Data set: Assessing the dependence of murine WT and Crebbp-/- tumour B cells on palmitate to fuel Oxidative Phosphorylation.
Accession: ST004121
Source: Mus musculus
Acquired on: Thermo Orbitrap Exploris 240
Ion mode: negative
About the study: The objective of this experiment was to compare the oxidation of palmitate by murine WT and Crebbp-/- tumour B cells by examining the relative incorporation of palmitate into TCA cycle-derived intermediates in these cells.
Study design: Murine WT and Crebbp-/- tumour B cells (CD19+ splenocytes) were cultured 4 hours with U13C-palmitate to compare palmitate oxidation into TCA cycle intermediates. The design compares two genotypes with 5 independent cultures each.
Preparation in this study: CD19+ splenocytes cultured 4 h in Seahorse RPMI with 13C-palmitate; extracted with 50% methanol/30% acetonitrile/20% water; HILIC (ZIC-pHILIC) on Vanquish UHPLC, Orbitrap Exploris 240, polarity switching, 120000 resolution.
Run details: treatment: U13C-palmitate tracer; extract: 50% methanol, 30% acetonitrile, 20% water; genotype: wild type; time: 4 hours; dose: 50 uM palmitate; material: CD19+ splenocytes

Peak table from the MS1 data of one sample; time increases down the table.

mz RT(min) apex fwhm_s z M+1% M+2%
166.050 4.95 4.8e4 13 - - -
106.041 4.96 1.5e5 6 - - -
79.957 4.96 8.8e4 13 - - -
569.968 4.96 4.2e4 84 - - -
471.008 5.03 4.0e4 116 - - -
237.091 5.04 1.8e5 6 - - -
469.012 5.07 4.9e4 119 - - -
499.148 5.12 3.8e4 92 - - -
411.090 5.14 1.2e5 93 - - -
166.057 5.15 9.2e4 5 - - -
203.082 5.20 3.8e5 15 1 12 -
259.921 5.20 3.6e4 97 - - -
165.058 5.21 1.2e5 16 - - -
414.170 5.21 1.0e5 13 - - -
166.059 5.21 5.6e4 60 - - -
377.048 5.21 4.5e4 11 - - -
225.065 5.23 4.3e4 12 - - -
298.914 5.26 9.7e4 120 - - -
358.880 5.26 4.8e4 110 - - -
165.058 5.28 1.0e5 6 1 21 -
222.098 5.28 6.2e4 15 - - -
412.074 5.31 4.1e4 95 - - -
409.046 5.32 3.6e4 117 - - -
106.041 5.35 2.3e5 4 - - -
165.058 5.35 1.2e5 9 - - -
83.025 5.35 7.4e4 6 - - -
91.030 5.35 4.3e4 45 - - -
166.051 5.37 4.4e4 7 - - -
166.050 5.39 5.7e4 32 - - -
312.972 5.40 6.7e4 80 - - -
297.917 5.40 3.6e4 117 - - -
491.991 5.42 7.7e4 117 - - -
420.170 5.45 3.9e4 127 - - -
414.876 5.45 3.8e4 82 - - -
399.124 5.46 6.3e4 90 - - -
310.902 5.53 4.4e4 56 - - -
243.062 5.54 3.9e4 11 - - -
396.865 5.54 3.9e4 113 - - -
272.019 5.56 9.7e4 85 - - -
79.957 5.56 9.4e4 33 - - -
379.138 5.56 7.8e4 95 - - -
175.063 5.57 3.7e4 13 - - -
395.090 5.59 4.8e4 80 - - -
209.091 5.59 4.5e4 94 - - -
96.977 5.60 1.3e5 167 - - -
106.041 5.60 9.1e4 6 - - -
266.038 5.60 3.7e4 57 - - -
355.098 5.65 2.7e5 116 1 13 -
632.256 5.65 1.4e5 118 1 28 -
136.991 5.65 9.7e4 145 - - -
358.142 5.65 5.1e4 88 - - -
236.005 5.65 5.0e4 82 - - -
527.133 5.65 4.5e4 71 - - -
95.980 5.67 1.7e5 199 - - -
288.058 5.67 8.4e4 119 - - -
380.186 5.67 7.8e4 117 - - -
292.016 5.67 4.2e4 34 - - -
280.903 5.67 3.7e4 120 - - -
235.954 5.68 1.1e5 79 - - -
378.146 5.68 8.9e4 120 - - -
194.940 5.68 4.2e4 92 - - -
312.011 5.70 7.7e4 74 - - -
505.151 5.70 5.2e4 97 - - -
122.968 5.70 5.2e4 90 - - -
139.007 5.71 3.3e5 147 - - -
421.168 5.71 1.6e5 123 - - -
681.097 5.71 4.3e4 111 - - -
343.063 5.73 3.7e5 95 1 8 8
116.072 5.73 2.1e5 13 - - -
254.015 5.73 1.9e5 48 - - -
173.957 5.73 1.3e5 68 - - -
174.955 5.73 7.9e4 77 - - -
313.931 5.73 6.5e4 61 - - -
154.947 5.74 2.0e5 76 - - -
421.041 5.74 4.1e4 52 - - -
390.981 5.76 3.6e4 93 - - -
79.957 5.77 9.8e4 24 - - -
366.035 5.77 7.4e4 100 - - -
166.059 5.77 6.0e4 34 - - -
80.917 5.79 6.9e5 5 - - -
298.087 5.79 2.5e5 14 - - -
106.041 5.79 9.8e4 9 - - -
290.029 5.79 8.3e4 91 - - -
335.210 5.79 8.0e4 16 - - -
123.116 5.81 9.0e4 12 - - -
165.058 5.82 1.1e5 5 - - -
194.906 5.84 5.4e5 5 - - -
168.059 5.85 4.5e4 214 - - -
463.127 5.87 1.1e5 15 - - -
224.763 5.87 5.1e4 16 - - -
267.962 5.87 4.2e4 16 - - -
330.861 5.88 2.3e5 15 - - -
461.129 5.88 9.3e4 16 1 24 -
255.882 5.88 9.2e4 13 - - -
253.884 5.88 8.8e4 13 - - -
142.917 5.90 2.3e5 14 - - -
271.960 5.90 5.5e4 15 - - -
256.879 5.90 5.3e4 15 - - -
140.919 5.91 2.2e5 15 - - -
332.859 5.91 2.2e5 15 1 17 -
292.005 5.91 1.7e5 14 - - -
269.961 5.91 5.9e4 15 - - -
270.946 5.93 7.1e5 17 1 7 101
290.007 5.93 1.4e5 15 - - -
331.861 5.93 3.7e4 13 - - -
252.935 5.95 6.2e4 16 - - -
222.765 5.95 5.9e4 16 - - -
304.680 5.95 4.2e4 12 - - -
254.933 5.96 6.9e4 14 - - -
96.985 5.98 3.7e4 142 - - -
151.061 5.99 8.4e4 12 - - -
183.082 5.99 7.5e4 7 - - -
114.056 6.01 4.6e5 6 - - -
90.971 6.01 1.1e5 53 - - -
165.058 6.01 1.0e5 43 - - -
333.012 6.01 4.6e4 13 - - -
250.037 6.04 1.8e5 120 - - -
130.023 6.04 4.0e4 68 - - -
325.144 6.05 9.9e4 8 - - -
114.056 6.07 6.2e5 7 1 6 5
288.021 6.07 8.7e4 9 - - -
264.006 6.13 5.5e4 6 - - -
165.019 6.15 2.9e5 82 1 12 -
226.010 6.15 7.2e4 5 - - -
435.101 6.15 6.3e4 6 - - -
224.013 6.16 3.2e5 6 - - -
171.831 6.18 7.4e4 10 - - -
179.035 6.18 4.3e4 53 - - -
166.059 6.18 4.3e4 6 - - -
197.808 6.19 2.1e5 11 - - -
195.811 6.19 1.3e5 14 - - -
170.833 6.19 1.3e5 12 - - -
168.836 6.19 8.4e4 12 - - -
542.007 6.19 5.1e4 10 - - -
191.020 6.21 6.2e5 139 1 8 -
189.004 6.21 6.7e4 13 - - -
189.077 6.21 5.7e4 17 - - -
329.124 6.21 5.4e4 25 - - -
173.829 6.21 4.4e4 15 - - -
523.996 6.21 4.0e4 7 - - -
370.867 6.21 3.9e4 7 - - -
208.986 6.22 4.2e5 16 1 7 34
147.030 6.22 2.9e5 46 - - -
294.993 6.22 2.1e5 13 - - -
173.009 6.22 2.0e5 17 - - -
668.233 6.22 1.3e5 17 - - -
308.057 6.22 1.0e5 72 - - -
187.098 6.22 1.0e5 11 - - -
228.009 6.22 8.9e4 16 - - -
209.030 6.22 8.4e4 35 - - -
171.832 6.22 7.9e4 12 - - -
726.192 6.22 7.4e4 15 - - -
172.830 6.22 6.2e4 10 - - -
244.119 6.22 6.1e4 74 - - -
190.036 6.22 5.5e4 13 - - -
74.962 6.22 4.9e4 20 - - -
216.088 6.22 4.7e4 16 - - -
326.125 6.22 4.1e4 20 - - -
203.056 6.22 3.8e4 114 - - -
161.009 6.22 3.6e4 6 - - -
169.834 6.24 2.4e5 17 - - -
167.837 6.24 2.4e5 15 - - -
310.130 6.24 1.6e5 19 - - -
243.087 6.24 9.8e4 48 - - -
199.805 6.24 9.2e4 12 - - -
133.051 6.24 8.1e4 46 - - -
311.114 6.24 8.0e4 13 - - -
458.149 6.24 7.3e4 19 - - -
670.229 6.24 7.1e4 17 - - -
164.035 6.24 6.1e4 91 - - -
293.997 6.24 6.0e4 15 - - -
516.107 6.24 5.1e4 16 - - -
329.153 6.24 4.8e4 13 - - -
417.180 6.26 5.9e5 12 1 22 36
226.012 6.26 2.3e5 16 - - -
130.957 6.26 2.0e5 10 - - -
575.059 6.26 1.4e5 13 - - -
268.901 6.26 1.3e5 10 - - -
328.169 6.26 8.6e4 14 - - -
728.188 6.26 7.4e4 11 - - -
290.906 6.26 6.7e4 11 - - -
270.898 6.26 6.1e4 10 - - -
422.159 6.26 5.9e4 12 - - -
206.031 6.26 5.7e4 13 - - -
186.077 6.26 3.7e4 19 - - -
142.999 6.26 3.7e4 17 - - -
232.925 6.27 6.8e5 11 - - -
209.934 6.27 6.8e5 12 1 15 41
287.912 6.27 3.0e5 11 1 12 43
363.971 6.27 2.4e5 13 - - -
273.101 6.27 1.1e5 11 - - -
242.103 6.27 8.6e4 14 - - -
132.954 6.27 8.5e4 11 - - -
419.933 6.27 6.2e4 12 - - -
577.056 6.27 5.5e4 14 - - -
217.108 6.27 5.0e4 17 - - -
786.147 6.27 4.8e4 12 - - -
212.928 6.29 1.9e5 10 - - -
364.889 6.29 1.5e5 12 1 25 54
215.056 6.29 1.4e5 66 - - -
233.924 6.29 1.1e5 10 - - -
365.968 6.29 9.1e4 13 - - -
308.010 6.29 8.6e4 15 - - -
421.930 6.29 8.2e4 15 - - -
234.921 6.29 7.7e4 10 - - -
244.023 6.29 4.9e4 15 - - -
310.902 6.29 4.6e4 14 - - -
669.236 6.29 3.9e4 12 - - -
457.145 6.30 4.5e5 18 - - -
515.104 6.30 3.1e5 15 - - -
517.100 6.30 2.5e5 16 1 17 27
459.142 6.30 2.1e5 17 - - -
248.061 6.30 6.1e4 25 - - -
126.905 6.30 5.3e4 7 - - -
208.941 6.30 5.0e4 10 - - -
414.876 6.30 5.0e4 14 - - -
275.098 6.30 4.8e4 8 - - -
347.138 6.30 4.7e4 15 - - -
633.018 6.30 4.5e4 14 - - -
389.889 6.30 4.5e4 9 - - -
162.842 6.30 3.9e4 8 - - -
312.145 6.30 3.9e4 23 - - -
329.923 6.32 6.5e5 15 - - -
304.016 6.32 6.2e5 17 1 8 70
276.932 6.32 5.8e5 18 - - -
311.912 6.32 5.8e5 14 - - -
258.921 6.32 4.1e5 16 - - -
336.898 6.32 3.8e5 12 1 22 15
361.974 6.32 2.0e5 15 - - -
188.093 6.32 1.4e5 15 - - -
573.062 6.32 1.2e5 15 - - -
257.925 6.32 1.0e5 17 - - -
335.902 6.32 9.6e4 14 - - -
118.051 6.32 8.7e4 16 - - -
146.046 6.32 7.6e4 20 - - -
259.921 6.32 6.5e4 14 - - -
319.990 6.32 6.4e4 18 - - -
152.884 6.32 6.2e4 14 - - -
150.887 6.32 5.6e4 13 - - -
247.057 6.32 5.3e4 29 - - -
204.051 6.32 4.9e4 15 - - -
415.913 6.32 4.8e4 14 - - -
358.912 6.32 4.8e4 14 - - -
379.945 6.32 4.7e4 11 - - -
366.016 6.32 4.2e4 11 - - -
174.077 6.32 3.7e4 32 - - -
275.935 6.33 1.5e5 17 - - -
390.886 6.33 1.5e5 13 1 32 47
334.913 6.33 1.2e5 10 - - -
277.931 6.33 1.1e5 17 - - -
306.077 6.33 8.4e4 18 - - -
316.902 6.33 8.4e4 11 - - -
207.072 6.33 8.0e4 14 - - -
396.865 6.33 5.3e4 16 - - -
246.065 6.33 4.7e4 17 - - -
208.942 6.33 4.4e4 8 - - -
435.893 6.33 4.0e4 10 - - -
260.918 6.33 3.8e4 17 - - -
205.075 6.35 2.0e5 14 - - -
174.947 6.35 1.8e5 11 - - -
406.902 6.35 1.7e5 13 1 21 -
250.050 6.35 1.1e5 22 - - -
436.889 6.35 5.6e4 13 - - -
278.928 6.35 5.4e4 17 - - -
433.896 6.35 5.2e4 16 - - -
233.935 6.35 5.1e4 30 - - -
423.927 6.35 4.9e4 15 - - -
184.109 6.35 4.5e4 112 - - -
307.016 6.35 3.8e4 17 - - -
96.922 6.36 1.7e5 17 - - -
440.872 6.36 1.2e5 13 1 40 -
178.054 6.36 7.8e4 24 - - -
321.987 6.36 4.6e4 18 - - -
460.145 6.36 4.2e4 17 - - -
234.931 6.38 1.8e5 30 - - -
217.030 6.38 1.1e5 13 - - -
356.915 6.38 1.1e5 13 1 35 -
106.041 6.38 1.1e5 9 - - -
380.905 6.38 1.0e5 15 1 36 -
434.892 6.38 1.0e5 12 - - -
379.909 6.38 7.0e4 10 - - -
357.954 6.38 6.5e4 13 - - -
449.113 6.38 6.0e4 11 - - -
355.957 6.38 5.8e4 14 - - -
138.033 6.38 5.7e4 15 - - -
179.056 6.38 3.8e4 88 - - -
195.051 6.38 3.7e4 10 - - -
135.030 6.39 3.5e5 13 - - -
439.876 6.39 6.6e4 13 - - -
239.004 6.39 5.9e4 12 - - -
355.919 6.39 5.2e4 12 - - -
247.040 6.39 4.4e4 6 - - -
180.067 6.41 3.8e5 12 1 9 -
156.043 6.41 1.6e5 8 - - -
132.946 6.41 1.6e5 28 - - -
224.040 6.41 8.6e4 9 - - -
134.943 6.41 6.4e4 22 - - -
216.043 6.41 6.1e4 8 - - -
108.902 6.41 5.9e4 18 - - -
198.061 6.42 5.7e4 21 - - -
158.040 6.42 5.3e4 10 - - -
352.064 6.42 4.6e4 17 - - -
354.061 6.42 3.9e4 22 - - -
215.033 6.44 2.9e5 15 1 9 -
249.058 6.44 1.7e5 38 - - -
236.928 6.44 6.9e4 31 - - -
200.932 6.44 4.6e4 17 - - -
348.888 6.45 5.6e4 27 - - -
246.065 6.45 4.6e4 14 - - -
278.938 6.45 4.0e4 23 - - -
252.942 6.47 4.2e5 28 - - -
407.162 6.47 4.0e4 10 - - -
146.082 6.49 1.5e5 10 - - -
196.075 6.50 4.1e5 11 1 8 34
784.150 6.50 6.9e4 8 - - -
290.062 6.52 5.6e4 6 - - -
111.020 6.53 1.4e5 9 - - -
251.945 6.53 1.1e5 28 - - -
787.000 6.53 4.8e4 14 - - -
497.659 6.53 4.7e4 10 - - -
354.986 6.55 6.8e4 12 - - -
407.989 6.55 3.7e4 11 - - -
171.832 6.55 3.7e4 13 - - -
329.483 6.56 7.9e4 18 - - -
462.989 6.56 6.6e4 16 - - -
125.946 6.56 6.1e4 20 - - -
123.949 6.56 5.5e4 18 - - -
382.486 6.56 4.1e4 9 - - -
623.996 6.56 4.0e4 15 - - -
327.486 6.56 3.7e4 12 - - -
383.484 6.56 3.6e4 5 - - -
142.973 6.58 3.1e5 20 - - -
87.973 6.58 1.6e5 20 - - -
356.983 6.58 7.6e4 15 - - -
355.984 6.58 5.2e4 18 - - -
106.923 6.58 4.3e4 18 - - -
642.329 6.58 4.1e4 14 - - -
677.665 6.58 3.9e4 15 - - -
254.939 6.59 1.8e5 28 - - -
144.970 6.59 1.1e5 21 - - -
199.954 6.59 7.0e4 26 - - -
498.325 6.59 6.4e4 16 - - -
641.664 6.59 5.8e4 7 - - -
499.656 6.59 5.6e4 10 - - -
640.998 6.59 5.5e4 9 - - -
692.670 6.59 4.9e4 15 - - -
800.674 6.59 4.9e4 11 - - -
331.480 6.59 3.7e4 13 - - -
140.976 6.61 3.0e5 21 - - -
193.979 6.61 2.4e5 19 - - -
98.974 6.61 1.2e5 24 - - -
783.006 6.61 9.2e4 13 1 58 -
839.338 6.61 7.7e4 14 - - -
515.992 6.61 6.8e4 6 - - -
328.484 6.61 5.8e4 18 - - -
605.662 6.61 4.6e4 9 - - -
463.988 6.61 3.9e4 14 - - -
500.987 6.61 3.7e4 12 - - -
695.333 6.62 1.5e5 13 - - -
837.341 6.62 1.2e5 12 - - -
346.891 6.62 1.2e5 23 - - -
127.015 6.62 1.1e5 19 - - -
784.337 6.62 7.4e4 10 - - -
165.021 6.62 7.2e4 23 - - -
301.983 6.62 6.7e4 18 - - -
498.990 6.62 6.6e4 13 - - -
490.489 6.62 5.5e4 10 - - -
658.666 6.62 5.3e4 11 - - -
840.669 6.62 4.9e4 12 - - -
516.658 6.62 4.5e4 9 - - -
197.093 6.62 4.4e4 24 - - -
768.000 6.62 4.1e4 8 - - -
834.678 6.62 3.8e4 7 - - -
461.991 6.62 3.7e4 15 - - -
198.954 6.64 5.9e5 28 - - -
72.943 6.64 3.2e5 18 - - -
211.001 6.64 2.9e5 9 - - -
695.999 6.64 1.2e5 13 - - -
89.970 6.64 1.1e5 21 - - -
838.672 6.64 1.1e5 12 - - -
836.009 6.64 9.4e4 11 1 67 -
840.003 6.64 8.5e4 15 - - -
693.336 6.64 8.1e4 15 - - -
216.965 6.64 7.1e4 22 - - -
330.481 6.64 6.2e4 17 - - -
676.999 6.64 5.7e4 10 - - -
804.002 6.64 5.6e4 12 - - -
303.980 6.64 5.4e4 18 - - -
288.877 6.64 5.1e4 13 - - -
250.976 6.64 4.6e4 21 - - -
123.048 6.64 4.5e4 13 - - -
731.999 6.64 4.0e4 9 - - -
488.492 6.64 3.7e4 7 - - -
195.976 6.65 3.0e5 20 - - -
183.082 6.65 2.6e5 19 1 11 -
133.052 6.65 2.1e5 14 - - -
838.007 6.65 1.7e5 14 - - -
197.958 6.65 1.4e5 26 - - -
694.667 6.65 1.2e5 15 - - -
696.664 6.65 1.0e5 12 - - -
